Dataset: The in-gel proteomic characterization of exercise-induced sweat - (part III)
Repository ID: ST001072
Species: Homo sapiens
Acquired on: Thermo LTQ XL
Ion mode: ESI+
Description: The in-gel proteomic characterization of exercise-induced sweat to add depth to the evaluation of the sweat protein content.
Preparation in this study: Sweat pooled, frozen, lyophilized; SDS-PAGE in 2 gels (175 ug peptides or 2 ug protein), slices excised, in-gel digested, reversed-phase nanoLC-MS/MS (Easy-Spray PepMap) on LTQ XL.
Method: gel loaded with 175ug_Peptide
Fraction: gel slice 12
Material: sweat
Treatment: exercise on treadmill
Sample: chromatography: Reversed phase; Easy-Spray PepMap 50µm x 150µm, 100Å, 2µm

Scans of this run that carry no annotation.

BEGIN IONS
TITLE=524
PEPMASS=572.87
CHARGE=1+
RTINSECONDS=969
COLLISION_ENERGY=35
554.91 100
478.86 46
436.95 39
458.87 39
554.20 18
572.72 17
555.87 12
457.86 11
536.91 7
479.85 6
527.88 6
552.37 6
534.46 5
535.56 5
END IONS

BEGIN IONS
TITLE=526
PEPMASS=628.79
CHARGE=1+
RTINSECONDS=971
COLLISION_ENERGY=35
609.77 100
610.79 74
534.90 45
424.81 33
514.79 28
513.81 26
491.78 23
492.86 18
533.72 16
628.55 15
581.74 12
592.03 8
553.00 6
591.03 6
END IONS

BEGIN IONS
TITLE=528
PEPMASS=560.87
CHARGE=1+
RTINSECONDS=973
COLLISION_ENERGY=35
542.86 100
466.82 83
542.22 32
424.97 28
543.72 24
446.93 18
524.72 17
560.76 14
159.09 12
484.87 10
519.81 9
446.12 8
432.42 7
541.10 7
END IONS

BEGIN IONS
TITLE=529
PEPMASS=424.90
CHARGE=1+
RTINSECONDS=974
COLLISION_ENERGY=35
158.96 100
406.93 63
330.91 43
406.11 18
407.67 9
404.77 9
311.01 6
348.87 6
330.01 6
381.01 5
383.23 5
388.85 4
289.10 4
415.50 4
END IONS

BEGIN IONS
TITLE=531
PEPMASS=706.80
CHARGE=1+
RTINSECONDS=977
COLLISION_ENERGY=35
592.81 100
688.59 81
612.71 50
570.85 31
591.88 17
689.75 12
687.04 10
670.37 9
610.90 8
660.33 6
630.75 5
661.98 5
632.41 5
677.63 5
END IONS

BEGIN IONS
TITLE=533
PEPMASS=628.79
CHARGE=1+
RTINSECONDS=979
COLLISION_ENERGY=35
610.77 100
609.82 85
534.90 45
424.95 45
491.88 33
534.00 28
513.70 28
514.90 27
611.70 23
609.11 22
492.87 21
551.96 14
533.02 13
542.85 12
END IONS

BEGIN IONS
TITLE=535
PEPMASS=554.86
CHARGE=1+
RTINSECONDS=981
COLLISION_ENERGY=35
536.94 100
460.69 73
536.25 51
537.83 26
440.98 20
418.90 18
535.23 17
517.95 13
440.03 12
508.79 11
425.00 9
524.90 9
518.81 9
418.00 8
END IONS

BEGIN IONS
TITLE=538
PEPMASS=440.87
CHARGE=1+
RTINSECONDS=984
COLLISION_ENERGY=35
422.05 100
422.92 97
158.96 62
346.89 30
423.90 22
440.76 13
325.90 11
396.03 11
420.91 10
404.94 9
413.29 7
431.56 7
326.94 7
398.92 6
END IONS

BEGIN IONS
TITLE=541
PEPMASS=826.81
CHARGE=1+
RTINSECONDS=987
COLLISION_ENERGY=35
690.88 100
808.81 78
732.83 48
712.83 44
711.78 24
807.95 19
690.27 15
809.80 14
790.59 13
826.81 13
780.64 11
806.92 11
708.01 10
730.60 9
END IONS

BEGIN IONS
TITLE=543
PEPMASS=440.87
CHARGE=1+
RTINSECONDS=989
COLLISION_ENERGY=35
422.88 100
421.74 84
158.92 57
423.96 18
325.78 14
346.97 10
440.86 10
326.89 9
346.24 7
397.05 6
420.11 5
304.15 5
304.90 5
398.87 5
END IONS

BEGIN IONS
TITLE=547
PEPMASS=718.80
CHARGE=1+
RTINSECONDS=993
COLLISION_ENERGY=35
700.86 100
582.93 97
604.84 65
700.23 64
624.44 56
604.06 31
682.60 27
718.68 24
701.69 19
581.86 16
625.10 14
698.93 12
642.44 12
622.87 10
END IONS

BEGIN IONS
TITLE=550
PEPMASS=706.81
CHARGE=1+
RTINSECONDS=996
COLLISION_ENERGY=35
593.00 100
688.92 74
612.87 50
592.28 38
570.63 35
688.00 15
706.69 12
646.11 10
612.14 9
647.28 9
686.08 8
670.74 7
686.91 6
691.33 6
END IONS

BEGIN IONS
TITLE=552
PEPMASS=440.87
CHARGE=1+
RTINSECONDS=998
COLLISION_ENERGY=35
422.84 100
421.85 80
158.96 46
423.90 24
325.94 14
440.87 12
346.85 9
305.02 7
403.77 7
405.00 6
346.12 6
396.05 6
399.89 5
361.00 5
END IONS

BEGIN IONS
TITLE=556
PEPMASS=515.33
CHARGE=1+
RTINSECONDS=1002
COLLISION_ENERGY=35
496.81 100
498.39 64
497.70 53
481.34 32
175.10 31
420.82 28
257.20 27
242.17 25
421.81 25
480.23 23
400.69 15
379.93 12
274.17 11
341.29 11
END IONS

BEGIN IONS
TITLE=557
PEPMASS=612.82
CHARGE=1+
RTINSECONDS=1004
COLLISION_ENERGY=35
594.76 100
518.95 83
593.81 52
498.90 30
497.89 20
576.36 19
517.97 18
475.80 18
476.99 17
595.87 15
603.21 11
553.32 11
612.71 11
552.20 10
END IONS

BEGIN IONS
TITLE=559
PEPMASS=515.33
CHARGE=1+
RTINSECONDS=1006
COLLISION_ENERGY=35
498.13 100
496.85 91
481.36 37
480.30 32
420.72 32
257.16 27
175.13 24
242.17 20
421.76 18
274.10 10
473.52 10
401.00 9
385.34 9
379.93 9
END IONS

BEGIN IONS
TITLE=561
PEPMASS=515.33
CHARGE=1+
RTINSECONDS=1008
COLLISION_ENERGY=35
496.96 100
498.14 85
481.37 42
257.19 41
420.92 35
496.25 30
175.14 26
242.13 23
480.21 23
421.93 15
341.15 14
274.16 14
420.27 10
473.38 10
END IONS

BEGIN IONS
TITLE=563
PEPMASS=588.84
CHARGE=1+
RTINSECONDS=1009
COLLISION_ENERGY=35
570.83 100
494.68 52
570.13 35
452.97 27
474.86 25
571.83 21
588.89 16
552.96 12
529.31 10
547.79 9
492.85 8
543.94 8
568.77 7
552.18 7
END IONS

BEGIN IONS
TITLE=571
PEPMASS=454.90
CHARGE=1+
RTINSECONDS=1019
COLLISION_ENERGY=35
436.80 100
360.81 22
437.93 14
318.98 12
454.79 11
410.89 8
358.99 8
340.96 8
445.39 7
418.89 6
435.09 6
409.98 5
358.19 4
339.89 4
END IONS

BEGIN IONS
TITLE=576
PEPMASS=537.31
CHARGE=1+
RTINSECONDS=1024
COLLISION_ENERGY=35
519.34 100
477.33 40
381.34 17
442.94 10
518.45 6
443.92 3
422.88 3
END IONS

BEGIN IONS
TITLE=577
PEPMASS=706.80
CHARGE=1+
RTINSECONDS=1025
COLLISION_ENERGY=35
592.81 100
688.25 56
612.91 39
646.01 25
570.99 23
592.19 21
688.91 19
591.36 15
689.72 14
610.88 11
706.77 10
612.08 10
662.68 10
670.81 9
END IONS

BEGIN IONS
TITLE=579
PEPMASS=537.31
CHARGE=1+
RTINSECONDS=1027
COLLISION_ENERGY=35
519.26 100
477.31 41
381.36 14
442.76 7
520.42 4
500.94 4
422.92 4
END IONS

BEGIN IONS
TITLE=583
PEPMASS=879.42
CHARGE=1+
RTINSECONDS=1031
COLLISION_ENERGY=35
861.48 100
860.57 51
764.43 44
765.19 39
697.39 16
843.56 16
784.94 16
742.98 15
679.13 14
840.96 10
785.79 10
832.88 9
831.35 9
842.84 9
END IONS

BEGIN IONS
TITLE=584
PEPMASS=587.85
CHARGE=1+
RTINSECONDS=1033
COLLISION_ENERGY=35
569.84 100
570.83 60
569.03 48
493.75 29
587.87 23
473.85 22
492.94 16
450.92 14
551.47 11
473.04 10
491.88 8
527.26 8
543.96 7
572.71 6
END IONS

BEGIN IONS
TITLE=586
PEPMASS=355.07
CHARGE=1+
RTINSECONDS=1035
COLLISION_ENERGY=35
267.00 100
336.90 29
284.98 14
354.98 6
END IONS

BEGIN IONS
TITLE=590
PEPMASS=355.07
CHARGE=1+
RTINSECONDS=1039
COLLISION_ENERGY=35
267.05 100
336.80 30
339.12 7
285.17 6
354.83 6
337.65 4
284.52 4
END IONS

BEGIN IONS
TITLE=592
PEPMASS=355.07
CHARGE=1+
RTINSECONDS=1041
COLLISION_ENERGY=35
266.97 100
336.91 25
285.07 10
339.04 5
337.86 4
260.93 4
336.27 4
END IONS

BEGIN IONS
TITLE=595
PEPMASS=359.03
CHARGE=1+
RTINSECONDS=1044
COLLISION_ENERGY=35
340.87 100
358.80 18
342.08 9
326.73 8
264.81 7
269.99 6
323.06 4
279.02 3
268.97 3
END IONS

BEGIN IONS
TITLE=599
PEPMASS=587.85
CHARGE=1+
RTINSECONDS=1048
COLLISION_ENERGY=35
569.93 100
569.10 52
570.87 46
493.91 26
587.81 18
473.83 16
492.86 14
551.34 12
450.75 11
473.10 8
527.35 8
511.46 7
544.09 6
451.75 6
END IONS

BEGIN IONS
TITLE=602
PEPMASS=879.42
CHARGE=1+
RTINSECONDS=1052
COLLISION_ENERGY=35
860.86 100
764.80 78
861.66 53
742.79 22
735.44 20
765.75 19
842.96 18
843.87 16
840.58 14
784.60 13
697.47 12
785.81 12
862.53 8
678.96 8
END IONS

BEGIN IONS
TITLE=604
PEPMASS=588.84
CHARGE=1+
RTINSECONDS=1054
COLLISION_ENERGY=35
570.94 100
570.21 55
494.81 43
474.87 34
571.85 22
552.57 21
529.31 20
588.82 19
452.86 11
473.70 10
579.81 10
544.99 9
544.00 8
547.30 8
END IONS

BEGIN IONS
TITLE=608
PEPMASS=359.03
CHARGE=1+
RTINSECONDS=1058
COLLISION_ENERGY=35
340.97 100
340.31 17
358.79 12
341.88 7
269.97 6
264.90 5
278.92 5
322.98 4
268.97 4
338.91 4
323.93 3
326.95 3
END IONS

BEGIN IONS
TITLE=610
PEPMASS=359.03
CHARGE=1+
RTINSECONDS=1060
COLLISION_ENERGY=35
340.97 100
340.27 21
358.76 11
264.84 6
279.11 6
341.95 6
270.04 5
269.11 3
327.01 3
END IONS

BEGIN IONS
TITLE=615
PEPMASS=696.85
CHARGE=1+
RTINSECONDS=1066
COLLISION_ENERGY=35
560.88 100
678.88 100
582.33 41
602.81 31
582.99 23
678.00 15
661.15 12
679.74 11
637.35 7
681.16 7
636.22 6
652.02 6
676.14 6
655.11 6
END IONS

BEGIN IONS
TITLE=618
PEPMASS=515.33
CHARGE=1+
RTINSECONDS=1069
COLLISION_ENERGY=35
498.25 100
497.07 59
257.11 51
481.38 45
480.37 42
175.10 38
242.11 36
341.29 18
274.31 13
368.34 12
225.02 9
367.18 9
385.41 8
421.94 8
END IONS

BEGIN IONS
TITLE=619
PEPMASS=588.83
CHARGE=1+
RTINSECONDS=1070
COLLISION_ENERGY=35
570.89 100
570.04 37
494.92 22
494.16 21
474.98 21
571.94 20
529.28 17
452.85 15
588.54 13
552.04 11
552.72 11
545.06 10
553.50 10
474.14 9
END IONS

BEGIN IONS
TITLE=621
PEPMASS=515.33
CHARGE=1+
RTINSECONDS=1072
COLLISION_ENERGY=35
498.45 100
481.30 72
257.14 70
497.64 61
175.15 56
480.28 54
496.80 51
242.01 43
341.22 24
420.70 17
274.11 17
225.07 16
385.28 12
158.13 12
END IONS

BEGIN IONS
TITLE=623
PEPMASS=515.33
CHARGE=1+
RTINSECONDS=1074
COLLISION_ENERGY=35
498.28 100
257.08 64
497.22 62
481.41 59
175.16 41
480.44 41
242.12 41
420.74 18
274.18 16
341.19 16
496.51 13
225.26 13
368.26 12
367.22 11
END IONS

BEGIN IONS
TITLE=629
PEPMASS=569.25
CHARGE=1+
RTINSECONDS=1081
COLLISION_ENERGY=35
509.18 100
551.01 39
551.89 13
454.91 9
474.94 5
475.96 4
532.79 3
550.12 3
END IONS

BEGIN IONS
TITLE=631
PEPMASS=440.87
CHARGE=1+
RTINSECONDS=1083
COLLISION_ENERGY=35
422.94 100
422.11 65
158.96 29
421.37 20
423.89 18
346.92 18
325.92 13
440.89 10
396.18 9
326.86 9
345.84 8
404.77 7
394.78 7
398.44 6
END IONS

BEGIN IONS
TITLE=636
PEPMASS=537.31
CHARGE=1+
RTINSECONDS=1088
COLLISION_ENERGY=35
519.38 100
477.39 39
381.31 20
518.66 15
476.75 7
520.50 6
442.93 4
END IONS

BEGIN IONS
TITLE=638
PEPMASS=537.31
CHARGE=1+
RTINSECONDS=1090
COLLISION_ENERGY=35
519.38 100
477.36 43
381.36 21
518.61 12
442.92 4
END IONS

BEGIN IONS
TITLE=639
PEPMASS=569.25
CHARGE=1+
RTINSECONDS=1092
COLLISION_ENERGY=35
509.35 100
550.78 40
508.66 21
551.53 20
454.91 13
532.68 6
474.77 6
552.24 4
531.16 3
END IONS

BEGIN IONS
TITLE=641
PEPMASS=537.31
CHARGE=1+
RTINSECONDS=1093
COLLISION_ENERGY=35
519.37 100
477.29 53
381.38 23
518.72 21
520.33 6
442.80 6
END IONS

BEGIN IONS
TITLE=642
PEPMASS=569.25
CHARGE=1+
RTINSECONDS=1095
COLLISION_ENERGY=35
509.22 100
550.91 31
551.70 24
508.36 11
454.81 10
550.31 7
474.84 7
475.96 5
433.03 4
525.27 4
533.02 4
328.16 3
END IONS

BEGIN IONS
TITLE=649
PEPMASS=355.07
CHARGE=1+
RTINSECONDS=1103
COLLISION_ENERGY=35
267.07 100
336.84 34
284.90 13
260.93 5
338.09 4
355.08 3
339.09 3
END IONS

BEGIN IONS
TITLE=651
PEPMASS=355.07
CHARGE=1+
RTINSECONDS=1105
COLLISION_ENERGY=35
267.07 100
336.91 28
284.88 10
339.00 5
337.77 4
260.88 4
END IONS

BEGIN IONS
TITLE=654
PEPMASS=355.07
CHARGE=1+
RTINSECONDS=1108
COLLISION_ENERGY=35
266.99 100
336.86 32
284.89 12
337.87 7
339.02 4
354.92 3
260.90 3
END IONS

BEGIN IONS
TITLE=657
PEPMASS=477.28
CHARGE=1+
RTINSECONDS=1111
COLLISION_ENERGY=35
458.84 100
459.99 34
382.83 28
442.23 24
236.11 18
406.30 14
247.14 10
335.21 8
364.20 8
435.97 8
347.26 7
440.97 7
433.04 7
362.97 6
END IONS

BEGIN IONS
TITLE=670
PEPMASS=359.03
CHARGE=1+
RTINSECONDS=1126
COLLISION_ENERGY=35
340.91 100
359.00 8
341.85 7
264.90 6
270.11 5
338.90 4
317.94 3
END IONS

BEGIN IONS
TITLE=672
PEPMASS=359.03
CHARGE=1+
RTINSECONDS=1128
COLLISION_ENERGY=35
340.91 100
340.28 13
341.96 9
264.92 6
269.98 5
322.71 5
358.95 5
330.79 5
268.89 4
326.98 4
278.94 4
END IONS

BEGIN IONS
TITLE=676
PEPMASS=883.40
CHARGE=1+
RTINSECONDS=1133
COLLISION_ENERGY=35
865.51 100
864.67 85
768.81 62
769.67 32
847.32 27
862.17 19
856.96 18
812.90 16
682.30 15
851.30 13
462.34 13
746.66 12
868.26 11
760.34 11
END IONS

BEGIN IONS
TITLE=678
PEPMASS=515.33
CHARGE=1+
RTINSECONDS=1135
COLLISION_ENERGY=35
498.33 100
497.16 55
257.12 55
481.35 49
480.39 38
175.04 35
242.09 33
341.20 17
274.16 13
402.18 11
385.39 11
368.19 11
158.03 9
420.89 8
END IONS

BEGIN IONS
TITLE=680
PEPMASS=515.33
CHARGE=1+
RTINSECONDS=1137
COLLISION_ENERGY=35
498.41 100
497.14 66
257.09 65
481.34 57
480.29 56
175.17 48
242.16 46
341.16 24
274.22 19
367.19 13
225.14 13
158.02 13
368.34 12
271.25 12
END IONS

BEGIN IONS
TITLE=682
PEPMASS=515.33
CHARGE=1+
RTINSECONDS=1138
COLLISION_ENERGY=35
498.43 100
257.15 74
481.23 57
175.05 55
497.66 52
496.81 46
480.27 44
242.14 41
341.22 19
274.13 18
420.94 16
225.11 12
271.20 11
367.17 11
END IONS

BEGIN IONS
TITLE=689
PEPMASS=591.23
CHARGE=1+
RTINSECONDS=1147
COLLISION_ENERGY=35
531.23 100
572.71 47
496.84 18
573.72 17
530.58 17
546.07 10
476.85 9
547.23 8
582.12 6
555.13 5
554.18 5
570.65 5
455.11 5
574.46 4
END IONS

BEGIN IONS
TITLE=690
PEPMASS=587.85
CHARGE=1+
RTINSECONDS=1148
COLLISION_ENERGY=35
569.92 100
570.76 45
569.01 37
493.80 20
473.95 18
587.72 18
578.96 13
473.07 12
568.11 11
492.96 9
566.92 7
578.11 7
544.03 7
491.68 7
END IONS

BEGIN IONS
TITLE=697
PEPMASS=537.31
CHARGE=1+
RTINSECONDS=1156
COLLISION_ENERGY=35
519.43 100
477.39 46
518.80 33
381.18 24
476.77 8
520.34 6
442.81 6
443.84 3
END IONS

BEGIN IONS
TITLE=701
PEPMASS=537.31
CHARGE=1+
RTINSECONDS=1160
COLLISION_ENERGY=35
519.31 100
477.27 50
381.27 22
518.61 12
520.15 10
443.80 4
422.92 3
442.98 3
END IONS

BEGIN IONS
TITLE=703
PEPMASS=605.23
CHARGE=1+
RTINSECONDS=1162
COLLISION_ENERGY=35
569.26 100
586.85 81
587.64 60
544.25 32
586.25 31
510.92 28
568.23 27
490.96 25
596.08 18
544.96 14
508.16 13
508.94 11
584.71 10
543.60 9
END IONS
